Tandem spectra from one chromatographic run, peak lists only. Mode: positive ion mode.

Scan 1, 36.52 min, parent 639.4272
(133.0861, 44)|(226.9531, 74)|(230.1074, 40)|(255.2291, 100)|(282.2788, 51)|(291.2192, 37)|(309.2806, 57)|(357.3533, 46)|(487.2756, 51)|(546.3513, 60)

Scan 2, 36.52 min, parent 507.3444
(120.9663, 25)|(195.0041, 17)|(341.3049, 41)|(342.3113, 17)|(381.2979, 13)|(443.2512, 16)|(461.2637, 100)|(462.2668, 55)|(504.3579, 55)|(505.3633, 17)

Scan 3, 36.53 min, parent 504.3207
(120.9663, 8)|(145.9990, 6)|(164.0069, 6)|(176.9920, 6)|(195.0020, 13)|(341.3058, 30)|(342.3078, 8)|(443.2502, 11)|(461.2636, 100)|(462.2692, 28)

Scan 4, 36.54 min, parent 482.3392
(95.0875, 4)|(109.1019, 3)|(155.0111, 6)|(310.3086, 15)|(311.3168, 4)|(341.3046, 100)|(342.3087, 17)|(343.3107, 6)

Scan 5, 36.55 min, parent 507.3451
(120.9665, 15)|(195.0036, 12)|(341.3057, 43)|(342.3073, 22)|(381.2994, 12)|(443.2509, 17)|(461.2633, 100)|(462.2654, 46)|(504.3556, 49)|(505.3613, 29)

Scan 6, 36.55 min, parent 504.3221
(120.9670, 13)|(145.9978, 7)|(164.0100, 5)|(195.0034, 12)|(341.3049, 27)|(342.3087, 9)|(381.2954, 11)|(443.2526, 12)|(461.2631, 100)|(462.2664, 27)

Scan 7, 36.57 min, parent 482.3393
(155.0105, 6)|(173.0221, 6)|(216.0619, 4)|(310.3105, 15)|(311.3105, 8)|(339.2964, 4)|(341.3044, 100)|(342.3089, 26)|(343.3077, 4)

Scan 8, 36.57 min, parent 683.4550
(133.0894, 23)|(165.0929, 22)|(177.1122, 29)|(226.9474, 25)|(308.3005, 22)|(379.1719, 31)|(465.2301, 29)|(487.2779, 100)|(546.3528, 74)|(547.3583, 36)

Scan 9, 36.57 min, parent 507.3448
(120.9647, 18)|(176.9894, 12)|(195.0032, 23)|(341.3054, 30)|(342.3069, 13)|(443.2501, 16)|(461.2623, 100)|(462.2682, 49)|(504.3574, 69)|(505.3606, 13)

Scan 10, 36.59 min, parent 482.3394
(95.0853, 3)|(109.1001, 5)|(155.0111, 10)|(173.0206, 3)|(267.2679, 3)|(310.3106, 10)|(311.3138, 4)|(341.3056, 100)|(342.3088, 25)|(343.3111, 5)

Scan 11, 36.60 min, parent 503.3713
(120.9668, 10)|(145.9984, 5)|(164.0096, 6)|(195.0039, 19)|(341.3059, 41)|(342.3072, 12)|(381.2968, 5)|(443.2520, 16)|(461.2628, 100)|(462.2650, 26)

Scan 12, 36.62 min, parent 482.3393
(98.9839, 3)|(155.0101, 6)|(216.0638, 4)|(310.3114, 14)|(341.3053, 100)|(342.3072, 19)|(343.3156, 4)

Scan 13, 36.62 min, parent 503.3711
(120.9666, 13)|(145.9970, 8)|(164.0082, 9)|(195.0025, 19)|(341.3044, 40)|(342.3058, 12)|(381.2978, 9)|(443.2534, 21)|(461.2644, 100)|(462.2650, 32)

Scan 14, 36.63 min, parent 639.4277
(133.0873, 62)|(134.0909, 91)|(226.9491, 89)|(281.2499, 89)|(292.2325, 89)|(301.1392, 77)|(309.2717, 100)|(363.1588, 62)|(487.2852, 62)

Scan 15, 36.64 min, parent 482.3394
(98.9841, 3)|(109.1000, 6)|(155.0098, 10)|(173.0203, 5)|(198.0559, 4)|(216.0623, 5)|(267.2703, 4)|(310.3098, 18)|(341.3049, 100)|(342.3090, 26)

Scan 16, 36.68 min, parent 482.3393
(98.9841, 3)|(109.1013, 3)|(155.0094, 8)|(173.0204, 6)|(267.2666, 4)|(310.3102, 16)|(311.3159, 5)|(341.3056, 100)|(342.3092, 22)|(343.3091, 3)

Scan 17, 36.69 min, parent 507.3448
(120.9665, 17)|(195.0036, 20)|(341.3036, 57)|(342.3078, 14)|(443.2533, 22)|(461.2627, 100)|(462.2671, 56)|(463.2668, 9)|(504.3589, 36)|(505.3615, 18)

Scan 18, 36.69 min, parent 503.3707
(120.9658, 11)|(164.0063, 6)|(195.0040, 14)|(341.3050, 41)|(342.3078, 7)|(381.2965, 5)|(443.2535, 18)|(444.2574, 4)|(461.2632, 100)|(462.2661, 24)

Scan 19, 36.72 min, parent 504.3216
(120.9660, 11)|(164.0080, 5)|(195.0024, 21)|(341.3040, 31)|(342.3072, 8)|(381.2975, 5)|(443.2523, 20)|(461.2635, 100)|(462.2684, 24)|(463.2685, 5)

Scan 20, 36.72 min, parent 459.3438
(116.0702, 46)|(121.0670, 46)|(165.0940, 91)|(186.0843, 100)|(291.2316, 56)|(291.2564, 48)|(353.3004, 46)|(377.1953, 56)|(408.7546, 48)|(457.3197, 67)

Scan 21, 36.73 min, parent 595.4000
(167.9771, 11)|(244.1269, 10)|(465.2393, 47)|(466.2334, 14)|(467.2478, 7)|(526.2867, 100)|(527.2902, 22)

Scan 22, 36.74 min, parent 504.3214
(120.9662, 11)|(145.9980, 5)|(195.0025, 12)|(341.3048, 34)|(342.3089, 11)|(381.2945, 6)|(443.2513, 17)|(461.2641, 100)|(462.2666, 24)|(463.2665, 5)

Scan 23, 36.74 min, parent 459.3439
(133.0858, 100)|(158.1009, 56)|(165.0886, 78)|(209.1155, 51)|(292.2582, 53)|(337.1598, 76)|(337.1880, 53)|(341.3075, 51)|(456.1837, 58)|(457.3162, 60)

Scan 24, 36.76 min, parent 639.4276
(104.1087, 74)|(177.1167, 67)|(226.9497, 67)|(255.2301, 100)|(282.2758, 74)|(283.2597, 67)|(284.2704, 63)|(357.3454, 61)|(358.3510, 63)|(487.2805, 72)

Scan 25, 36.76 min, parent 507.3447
(120.9661, 16)|(195.0023, 19)|(341.3046, 46)|(342.3063, 14)|(443.2545, 12)|(444.2568, 10)|(461.2631, 100)|(462.2674, 45)|(463.2690, 13)|(504.3578, 12)

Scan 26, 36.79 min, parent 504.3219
(120.9665, 11)|(145.9992, 8)|(195.0026, 21)|(341.3056, 37)|(342.3091, 7)|(381.2968, 8)|(443.2516, 12)|(444.2516, 7)|(461.2627, 100)|(462.2661, 28)

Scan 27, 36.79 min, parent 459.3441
(121.0622, 76)|(151.0372, 56)|(165.0919, 100)|(183.1038, 61)|(199.0921, 83)|(303.1593, 54)|(363.2157, 61)|(400.1783, 63)|(427.7946, 63)|(457.3232, 56)

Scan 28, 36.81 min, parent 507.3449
(120.9649, 20)|(195.0023, 32)|(341.3037, 42)|(342.3065, 19)|(367.3182, 13)|(443.2482, 11)|(461.2635, 100)|(462.2649, 50)|(463.2706, 12)|(504.3539, 15)

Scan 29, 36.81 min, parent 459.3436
(133.0845, 81)|(134.0932, 66)|(186.0866, 79)|(199.0998, 68)|(457.3100, 100)

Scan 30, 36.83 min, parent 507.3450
(120.9647, 19)|(195.0033, 15)|(341.3052, 39)|(342.3085, 26)|(367.3199, 12)|(443.2513, 11)|(461.2648, 100)|(462.2660, 62)|(463.2717, 11)|(504.3603, 16)

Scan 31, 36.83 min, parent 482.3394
(123.1169, 4)|(155.0108, 6)|(173.0216, 5)|(198.0501, 4)|(216.0625, 6)|(285.2745, 4)|(310.3102, 20)|(339.2902, 4)|(341.3056, 100)|(342.3082, 16)

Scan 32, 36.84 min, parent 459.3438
(165.0908, 100)|(186.0872, 97)|(337.1624, 94)|(457.3092, 100)

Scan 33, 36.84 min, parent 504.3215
(120.9662, 15)|(195.0034, 14)|(341.3032, 34)|(342.3076, 13)|(381.2962, 8)|(382.2992, 6)|(443.2527, 24)|(444.2534, 7)|(461.2631, 100)|(462.2670, 25)

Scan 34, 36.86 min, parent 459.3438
(129.9881, 53)|(165.0909, 72)|(337.1614, 100)

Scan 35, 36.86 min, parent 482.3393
(97.1000, 4)|(109.1021, 4)|(155.0095, 13)|(173.0209, 5)|(216.0639, 6)|(267.2681, 4)|(310.3098, 21)|(341.3055, 100)|(342.3061, 32)|(480.5557, 11)

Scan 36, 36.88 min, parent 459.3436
(121.0655, 100)|(165.0910, 53)|(171.0653, 53)|(186.0829, 43)|(215.0857, 43)|(337.1607, 58)|(457.3055, 58)

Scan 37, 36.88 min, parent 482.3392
(98.9824, 4)|(124.0199, 4)|(155.0102, 14)|(285.2807, 5)|(310.3116, 14)|(339.2917, 6)|(341.3057, 100)|(342.3088, 15)|(343.3114, 14)|(480.5524, 7)

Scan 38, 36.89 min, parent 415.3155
(122.0682, 53)|(142.0824, 66)|(189.0838, 63)|(242.0688, 66)|(293.1316, 74)|(314.2813, 53)|(333.2097, 55)|(336.1558, 53)|(376.8452, 66)|(413.2869, 100)

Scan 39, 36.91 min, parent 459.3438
(121.0645, 44)|(133.0616, 41)|(165.0872, 100)|(166.0965, 46)|(247.2074, 78)|(291.9797, 53)|(337.1598, 53)|(377.1874, 59)|(418.7636, 42)|(427.0674, 44)

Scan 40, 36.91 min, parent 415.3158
(121.0672, 43)|(127.0179, 40)|(142.0540, 43)|(147.0809, 42)|(231.0795, 40)|(238.0306, 35)|(307.2370, 33)|(345.1900, 47)|(398.3908, 38)|(413.2804, 100)

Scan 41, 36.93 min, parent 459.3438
(121.0635, 42)|(147.0784, 25)|(156.0737, 53)|(160.1297, 28)|(165.0900, 61)|(247.2010, 59)|(248.2124, 28)|(377.1914, 27)|(457.3189, 100)|(457.3724, 30)

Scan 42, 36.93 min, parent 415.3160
(142.0589, 84)|(160.0744, 88)|(165.0935, 92)|(282.7289, 88)|(293.1381, 100)|(301.0791, 88)|(326.9645, 96)|(349.1127, 88)|(356.6792, 88)|(400.3932, 92)

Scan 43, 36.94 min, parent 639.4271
(249.2072, 49)|(255.2312, 43)|(281.2447, 43)|(282.2830, 60)|(283.2627, 60)|(309.2819, 54)|(310.2835, 48)|(357.3430, 100)|(546.3621, 54)|(637.5797, 43)

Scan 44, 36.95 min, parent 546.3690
(104.1076, 70)|(133.0877, 12)|(146.9816, 25)|(184.0744, 15)|(247.2063, 11)|(291.2310, 18)|(341.3025, 13)|(379.1691, 34)|(487.2787, 100)|(488.2804, 26)

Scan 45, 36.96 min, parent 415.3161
(121.0642, 97)|(142.0619, 100)|(156.0776, 53)|(199.0730, 47)|(208.9861, 63)|(273.1701, 53)|(293.1347, 60)|(340.9844, 63)|(383.4269, 50)|(413.2869, 73)

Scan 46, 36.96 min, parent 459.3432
(77.1080, 48)|(121.0685, 60)|(133.0894, 66)|(142.0634, 53)|(144.0728, 42)|(156.0780, 55)|(163.1087, 66)|(165.0909, 42)|(186.0874, 63)|(337.1632, 100)

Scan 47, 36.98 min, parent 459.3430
(121.0642, 100)|(142.0589, 79)|(156.0787, 92)|(186.0824, 94)|(199.0919, 70)|(235.8242, 64)|(244.1239, 57)|(247.2023, 66)|(291.2402, 57)|(337.1615, 85)

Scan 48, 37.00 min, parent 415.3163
(121.0658, 38)|(127.0358, 35)|(162.0576, 39)|(171.0628, 64)|(280.2307, 47)|(293.1369, 100)|(300.8378, 36)|(333.1699, 45)|(353.2296, 38)|(413.2799, 42)

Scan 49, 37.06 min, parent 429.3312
(133.0502, 24)|(158.9664, 100)|(165.0892, 25)|(185.0757, 15)|(226.9524, 25)|(261.1332, 35)|(303.1421, 16)|(315.1559, 16)|(363.1883, 18)|(382.3377, 18)

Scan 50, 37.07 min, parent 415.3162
(119.0883, 38)|(121.0661, 41)|(133.0857, 38)|(141.9568, 40)|(171.0612, 66)|(271.1562, 45)|(293.1331, 100)|(349.2946, 48)|(406.6591, 40)|(407.2647, 41)

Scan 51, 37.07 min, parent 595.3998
(104.1074, 60)|(129.9881, 57)|(226.9527, 69)|(269.2527, 69)|(283.2604, 100)|(291.2462, 62)|(389.2415, 55)|(576.0980, 57)|(576.9811, 55)|(593.0900, 62)

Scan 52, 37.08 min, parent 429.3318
(90.9769, 15)|(135.1174, 9)|(137.0004, 10)|(158.9641, 100)|(226.9513, 15)|(261.1330, 10)|(287.1486, 11)|(304.2680, 10)|(311.2988, 9)|(342.7378, 10)

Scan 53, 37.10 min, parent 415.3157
(103.0552, 36)|(121.0632, 95)|(142.0594, 100)|(155.0746, 38)|(156.0950, 41)|(165.0947, 36)|(170.0864, 36)|(205.1042, 48)|(293.1396, 59)|(332.2812, 39)

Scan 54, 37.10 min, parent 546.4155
(121.0652, 36)|(133.0858, 71)|(134.0894, 19)|(165.0899, 45)|(177.1116, 35)|(209.1164, 21)|(247.2040, 100)|(291.2306, 67)|(292.2365, 31)|(487.2779, 28)

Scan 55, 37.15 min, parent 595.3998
(104.1081, 28)|(177.1152, 30)|(209.1185, 23)|(255.2286, 30)|(255.8702, 26)|(269.2471, 45)|(270.2581, 24)|(283.2634, 100)|(283.3210, 28)|(301.1999, 26)

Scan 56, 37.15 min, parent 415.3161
(93.0729, 34)|(121.0643, 100)|(142.0613, 33)|(143.9941, 37)|(171.0594, 44)|(200.1056, 54)|(279.1335, 36)|(293.1349, 79)|(334.1685, 40)|(413.2930, 49)

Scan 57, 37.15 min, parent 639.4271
(132.0796, 65)|(146.9855, 62)|(158.9683, 88)|(226.9485, 94)|(331.2182, 65)|(375.2569, 100)|(498.9331, 65)|(513.3015, 97)|(586.8562, 71)|(634.5583, 65)

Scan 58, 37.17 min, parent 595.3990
(201.1150, 34)|(229.1133, 32)|(255.2333, 41)|(269.2443, 100)|(283.2594, 86)|(284.2722, 44)|(297.2803, 44)|(319.2350, 28)|(529.7933, 29)|(593.3616, 38)

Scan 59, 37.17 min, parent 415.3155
(120.0950, 31)|(121.0667, 36)|(127.1479, 30)|(142.0631, 100)|(165.0920, 41)|(172.0810, 30)|(247.2042, 52)|(249.2198, 30)|(293.1365, 67)|(413.2945, 48)

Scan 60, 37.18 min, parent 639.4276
(226.9530, 100)|(281.2488, 43)|(294.9393, 50)|(309.2755, 29)|(362.2655, 29)|(375.2685, 31)|(421.0573, 28)|(435.2203, 28)|(504.2495, 28)|(607.3664, 29)

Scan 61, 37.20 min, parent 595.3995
(121.0643, 34)|(122.0639, 45)|(158.9603, 34)|(226.9557, 36)|(255.2261, 49)|(269.2513, 100)|(283.2651, 64)|(284.2717, 34)|(357.0474, 37)|(465.2349, 45)

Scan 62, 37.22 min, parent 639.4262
(111.0956, 44)|(158.9700, 44)|(185.0730, 52)|(226.9488, 75)|(228.9538, 62)|(254.2953, 48)|(283.2626, 75)|(411.2145, 46)|(513.2826, 100)|(637.8027, 52)

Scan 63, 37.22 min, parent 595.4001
(158.9686, 41)|(226.9487, 82)|(268.1399, 44)|(269.2443, 100)|(283.2645, 59)|(284.2688, 56)|(297.2791, 46)|(298.3086, 44)|(320.8533, 43)|(415.2195, 43)

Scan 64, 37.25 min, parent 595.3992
(141.0700, 56)|(184.0764, 48)|(269.2473, 76)|(270.2639, 52)|(283.2619, 100)|(284.2630, 88)|(295.1749, 78)|(297.2725, 68)|(388.2382, 46)|(480.2817, 46)

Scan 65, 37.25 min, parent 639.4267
(158.9659, 70)|(178.1237, 55)|(184.0746, 42)|(197.1257, 49)|(226.9519, 100)|(227.9576, 57)|(264.2733, 43)|(269.2446, 45)|(375.2621, 51)|(513.3033, 49)

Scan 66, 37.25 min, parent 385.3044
(105.0712, 33)|(109.1013, 42)|(110.8966, 33)|(120.9811, 51)|(133.0181, 42)|(184.9784, 35)|(217.1049, 100)|(217.1316, 47)|(341.2122, 35)|(344.2597, 40)

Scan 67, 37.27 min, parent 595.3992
(104.1075, 28)|(105.1120, 28)|(123.1138, 30)|(127.1165, 30)|(184.0730, 31)|(269.2474, 72)|(269.2773, 30)|(283.2678, 100)|(291.2227, 30)|(341.2968, 41)

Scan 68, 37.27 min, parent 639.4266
(135.0851, 47)|(158.9654, 74)|(226.9516, 86)|(255.2347, 47)|(283.2600, 100)|(284.2643, 42)|(375.2472, 89)|(513.2906, 74)|(570.3295, 46)|(572.3642, 65)

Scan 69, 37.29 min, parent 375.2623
(127.0449, 60)|(148.9313, 37)|(148.9677, 32)|(164.1168, 35)|(249.1105, 100)|(269.9829, 37)|(281.6972, 39)|(289.1367, 35)|(372.2847, 67)|(373.2835, 63)

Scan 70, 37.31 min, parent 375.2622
(97.1013, 23)|(170.9641, 22)|(198.2299, 21)|(221.0869, 22)|(248.1039, 52)|(249.1113, 100)|(250.1152, 32)|(372.2722, 31)|(372.4049, 28)|(373.2866, 25)

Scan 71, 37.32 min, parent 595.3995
(208.1049, 55)|(226.9520, 83)|(255.2316, 93)|(260.1143, 53)|(269.2534, 100)|(283.2603, 100)|(284.2675, 53)|(295.2605, 58)|(450.7863, 55)|(552.4957, 55)

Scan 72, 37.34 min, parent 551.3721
(104.1071, 76)|(155.0659, 23)|(158.9611, 20)|(184.0727, 100)|(185.0749, 40)|(235.1074, 13)|(248.1695, 14)|(367.3120, 17)|(429.2972, 13)|(549.4995, 14)

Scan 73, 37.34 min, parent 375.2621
(127.0341, 53)|(157.0678, 31)|(159.0373, 50)|(184.0683, 58)|(249.1104, 100)|(250.1089, 32)|(262.1865, 31)|(268.9760, 44)|(356.3603, 33)|(372.2758, 32)

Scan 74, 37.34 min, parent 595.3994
(128.1475, 46)|(133.0617, 100)|(200.9528, 46)|(226.9483, 46)|(255.2283, 43)|(315.1773, 43)|(327.2668, 50)|(448.4085, 59)|(478.1146, 50)|(529.2811, 48)

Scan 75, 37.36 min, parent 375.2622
(111.0466, 36)|(123.0697, 20)|(127.0438, 20)|(128.0372, 22)|(139.0490, 21)|(157.0678, 21)|(171.0753, 43)|(172.9846, 27)|(187.0718, 27)|(249.1094, 100)

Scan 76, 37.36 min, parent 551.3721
(73.0821, 6)|(104.1077, 34)|(124.9983, 10)|(184.0728, 100)|(238.7767, 7)|(270.2897, 7)|(345.0240, 6)|(389.3142, 7)|(463.4186, 6)|(548.3695, 10)

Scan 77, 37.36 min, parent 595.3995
(127.0359, 59)|(155.0660, 100)|(158.9639, 83)|(226.9498, 71)|(269.2521, 90)|(287.0512, 54)|(302.1670, 54)|(337.2578, 56)|(394.1998, 56)|(593.6380, 54)

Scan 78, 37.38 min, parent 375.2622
(95.0861, 37)|(109.1014, 29)|(127.0336, 32)|(157.0602, 29)|(187.0694, 29)|(232.1038, 32)|(249.1128, 100)|(250.1156, 31)|(283.2575, 32)|(373.3070, 35)

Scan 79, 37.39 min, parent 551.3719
(104.1073, 31)|(158.9621, 10)|(184.0724, 100)|(185.0755, 11)|(226.9500, 10)|(258.1140, 12)|(270.2798, 7)|(345.2327, 10)|(425.2104, 12)|(518.8452, 9)

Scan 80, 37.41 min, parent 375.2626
(102.0326, 34)|(111.0411, 46)|(127.0426, 31)|(150.0883, 31)|(157.0589, 31)|(177.0534, 34)|(203.0736, 43)|(249.1054, 100)|(289.1406, 31)|(318.1810, 33)

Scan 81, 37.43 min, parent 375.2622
(95.0183, 24)|(106.0476, 24)|(127.0351, 34)|(156.0746, 30)|(157.0638, 40)|(159.0424, 32)|(171.0789, 25)|(185.0945, 28)|(249.1109, 100)|(283.2683, 24)

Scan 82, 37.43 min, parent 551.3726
(101.1309, 7)|(104.1066, 42)|(163.0183, 9)|(184.0734, 100)|(185.0728, 9)|(186.0847, 10)|(258.1105, 8)|(345.2343, 9)|(351.2484, 8)|(548.6146, 7)

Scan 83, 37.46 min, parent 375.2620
(84.8727, 38)|(111.0391, 34)|(127.0370, 38)|(171.0753, 43)|(232.1052, 51)|(248.1051, 43)|(249.1084, 100)|(250.2504, 34)|(256.2139, 43)|(259.1308, 34)

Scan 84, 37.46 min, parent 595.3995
(104.1120, 55)|(123.0388, 50)|(158.9641, 100)|(184.1061, 52)|(216.0929, 61)|(238.9702, 48)|(297.2417, 84)|(344.2083, 48)|(469.2401, 48)|(556.3154, 48)

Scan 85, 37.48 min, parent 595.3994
(104.1068, 100)|(137.0936, 60)|(147.0615, 56)|(158.9682, 49)|(219.0811, 49)|(233.1330, 58)|(243.1154, 60)|(244.1239, 47)|(375.2470, 51)|(414.3690, 58)

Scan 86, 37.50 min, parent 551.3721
(104.1066, 29)|(124.9991, 11)|(140.0823, 5)|(184.0736, 100)|(185.0750, 7)|(245.1345, 5)|(298.3045, 7)|(379.1683, 5)|(491.2442, 9)|(530.5577, 6)

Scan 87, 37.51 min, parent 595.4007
(146.9820, 37)|(158.9651, 100)|(200.9571, 35)|(253.2691, 34)|(359.2596, 35)|(431.3095, 52)|(434.8925, 34)|(528.3207, 35)|(592.6158, 48)|(593.3541, 44)

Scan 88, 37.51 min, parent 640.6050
(255.2305, 24)|(256.2345, 4)|(283.2634, 100)|(284.2663, 19)|(285.2683, 5)|(311.2945, 24)|(312.2990, 4)|(358.3239, 3)

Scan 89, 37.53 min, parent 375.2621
(106.0251, 38)|(112.0469, 31)|(120.0863, 30)|(171.0734, 36)|(172.0863, 27)|(248.0866, 59)|(249.1058, 100)|(289.1408, 41)|(293.1190, 27)|(296.9744, 27)

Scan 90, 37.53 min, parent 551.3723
(104.1067, 18)|(105.1079, 9)|(120.9637, 6)|(124.9979, 7)|(167.9748, 6)|(184.0728, 100)|(185.0730, 7)|(462.2593, 6)|(463.2173, 7)|(492.2397, 6)

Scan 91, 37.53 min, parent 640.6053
(255.2325, 22)|(256.2339, 5)|(283.2637, 100)|(284.2680, 26)|(297.2874, 3)|(311.2942, 19)|(312.2990, 4)|(375.2542, 4)|(513.2999, 4)

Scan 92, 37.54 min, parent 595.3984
(104.1071, 77)|(115.0807, 71)|(158.9650, 68)|(204.0466, 71)|(226.9502, 100)|(269.2480, 74)|(325.1948, 71)|(387.2948, 87)|(457.8799, 71)|(547.4508, 81)

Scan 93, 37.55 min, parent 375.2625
(111.0413, 12)|(171.0765, 22)|(185.0931, 11)|(212.2350, 11)|(213.1280, 13)|(249.1082, 100)|(250.1098, 19)|(304.1642, 15)|(312.3284, 23)|(336.3674, 15)

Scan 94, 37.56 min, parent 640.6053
(104.1064, 3)|(226.9517, 4)|(255.2309, 30)|(256.2353, 4)|(283.2635, 100)|(284.2670, 20)|(285.2657, 3)|(311.2941, 25)|(312.2958, 4)|(375.2505, 3)

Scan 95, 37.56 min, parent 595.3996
(90.9751, 80)|(106.9524, 96)|(115.0807, 80)|(120.9637, 80)|(156.1770, 100)|(279.2465, 96)|(325.1446, 80)|(381.3589, 84)|(514.5385, 88)|(592.4033, 92)

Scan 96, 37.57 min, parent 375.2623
(98.0340, 16)|(111.0390, 14)|(127.0377, 14)|(155.0708, 17)|(187.0721, 16)|(248.0979, 36)|(249.1119, 100)|(284.2922, 15)|(289.1426, 22)|(318.1773, 22)

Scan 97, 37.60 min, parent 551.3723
(104.1082, 35)|(105.1107, 7)|(122.9749, 5)|(184.0734, 100)|(185.0738, 8)|(270.2813, 9)|(367.3235, 6)|(425.2026, 6)|(532.3655, 6)|(548.2326, 6)

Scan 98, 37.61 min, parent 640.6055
(104.1062, 6)|(226.9529, 3)|(255.2327, 28)|(256.2371, 10)|(283.2628, 100)|(284.2666, 23)|(285.2709, 3)|(311.2934, 26)|(312.3013, 8)|(375.2484, 5)

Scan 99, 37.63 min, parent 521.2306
(105.0318, 13)|(120.9627, 12)|(164.0090, 11)|(177.0910, 100)|(184.0718, 27)|(345.1312, 11)|(375.2651, 10)|(399.1772, 17)|(518.3739, 10)|(519.3179, 10)

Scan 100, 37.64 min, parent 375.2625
(127.0362, 16)|(156.0740, 18)|(217.1201, 17)|(224.8810, 19)|(242.1618, 17)|(249.1080, 100)|(250.1153, 30)|(270.2438, 23)|(270.9995, 16)|(289.1407, 30)

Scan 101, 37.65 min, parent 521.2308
(104.1060, 16)|(105.0334, 8)|(177.0900, 100)|(178.0926, 14)|(184.0749, 12)|(223.0631, 10)|(345.1385, 15)|(377.1974, 14)|(399.1791, 17)|(518.3757, 16)

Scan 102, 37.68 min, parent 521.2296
(105.0336, 19)|(123.0435, 11)|(177.0926, 100)|(178.0937, 27)|(184.0724, 19)|(345.1263, 14)|(361.2747, 8)|(399.1737, 47)|(518.3812, 9)|(519.3334, 10)

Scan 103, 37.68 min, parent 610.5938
(135.0036, 3)|(255.2341, 11)|(256.2318, 3)|(283.2626, 100)|(284.2655, 17)|(311.2987, 4)

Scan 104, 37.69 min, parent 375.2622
(98.0636, 22)|(111.0432, 34)|(155.0663, 18)|(156.0727, 20)|(159.1201, 23)|(185.0967, 23)|(210.2557, 23)|(249.1114, 100)|(289.1392, 43)|(342.3297, 19)

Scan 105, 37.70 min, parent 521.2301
(105.0349, 7)|(123.0439, 7)|(177.0913, 100)|(178.0940, 12)|(195.0002, 5)|(345.1290, 4)|(399.1784, 14)|(400.1809, 5)|(470.1837, 4)|(518.3696, 4)

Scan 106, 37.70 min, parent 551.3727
(104.1074, 44)|(184.0733, 100)|(258.1093, 10)|(264.2669, 15)|(270.2780, 31)|(311.2951, 20)|(345.2354, 9)|(363.2576, 9)|(367.3175, 9)|(532.3789, 11)

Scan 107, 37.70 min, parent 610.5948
(255.2305, 12)|(256.2402, 4)|(283.2622, 100)|(284.2672, 23)|(285.2685, 3)|(286.2722, 4)|(311.2946, 14)|(607.4303, 4)

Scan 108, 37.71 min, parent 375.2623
(97.0993, 38)|(111.0412, 32)|(116.0490, 27)|(127.0381, 79)|(133.9599, 27)|(156.0774, 31)|(171.0844, 47)|(181.0251, 31)|(248.1008, 32)|(249.1097, 100)

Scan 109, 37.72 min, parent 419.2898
(142.0601, 23)|(146.9845, 10)|(155.0667, 21)|(171.0577, 13)|(186.9658, 10)|(200.1098, 17)|(214.0027, 16)|(292.1292, 27)|(293.1373, 100)|(294.1408, 12)

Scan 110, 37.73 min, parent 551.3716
(104.1076, 23)|(184.0726, 100)|(185.0759, 20)|(270.2791, 64)|(298.3112, 22)|(311.2924, 36)|(367.3366, 15)|(409.2779, 12)|(491.2343, 14)|(548.3884, 17)

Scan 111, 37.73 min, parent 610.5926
(255.2325, 10)|(256.2328, 4)|(283.2629, 100)|(284.2668, 22)|(285.2700, 4)|(311.2955, 7)|(312.2979, 3)

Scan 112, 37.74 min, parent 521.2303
(105.0342, 13)|(123.0440, 7)|(177.0910, 100)|(178.0941, 11)|(179.0979, 4)|(184.0738, 7)|(345.1293, 6)|(377.1960, 6)|(399.1762, 12)|(518.3649, 3)

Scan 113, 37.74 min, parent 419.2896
(112.0504, 12)|(173.0807, 22)|(199.0965, 26)|(200.1137, 11)|(292.1289, 20)|(293.1361, 100)|(294.1354, 27)|(333.1690, 15)|(358.1831, 12)|(363.9592, 12)

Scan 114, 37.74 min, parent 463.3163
(98.9832, 13)|(186.0884, 11)|(198.0481, 11)|(199.0921, 8)|(243.1152, 10)|(294.3169, 100)|(312.3239, 24)|(313.3272, 10)|(337.1650, 17)|(392.2947, 17)

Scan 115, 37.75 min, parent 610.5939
(200.9488, 4)|(255.2297, 12)|(283.2635, 100)|(284.2649, 25)|(311.2941, 8)|(313.1020, 3)

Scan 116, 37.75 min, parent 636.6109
(104.1090, 5)|(158.9638, 12)|(226.9521, 27)|(281.2484, 6)|(283.2633, 100)|(284.2670, 14)|(285.2644, 5)|(309.2791, 71)|(310.2813, 16)|(311.2932, 8)

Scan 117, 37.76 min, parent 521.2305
(105.0328, 18)|(123.0447, 9)|(177.0912, 100)|(178.0942, 22)|(184.0755, 4)|(345.1309, 7)|(346.1383, 4)|(377.1968, 5)|(399.1766, 25)|(400.1794, 6)

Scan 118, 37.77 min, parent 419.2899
(111.0442, 16)|(116.1089, 16)|(137.0960, 13)|(142.0598, 20)|(143.0653, 13)|(144.0658, 13)|(171.0636, 17)|(293.1377, 100)|(294.1301, 16)|(321.1444, 26)

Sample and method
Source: Homo sapiens
Mass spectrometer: maXis
Study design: Sputum samples from people with cystic fibrosis are compared with samples from non-CF (healthy) individuals by LC-MS/MS on a maXis instrument. The design supports a comparison of disease groups.
This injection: method: maXis instrument, HPLC; clinical group: cystic fibrosis; material: sputum
Dataset: CF sputum HPLC CF v non-CF maxis
Tags: Cystic Fibrosis
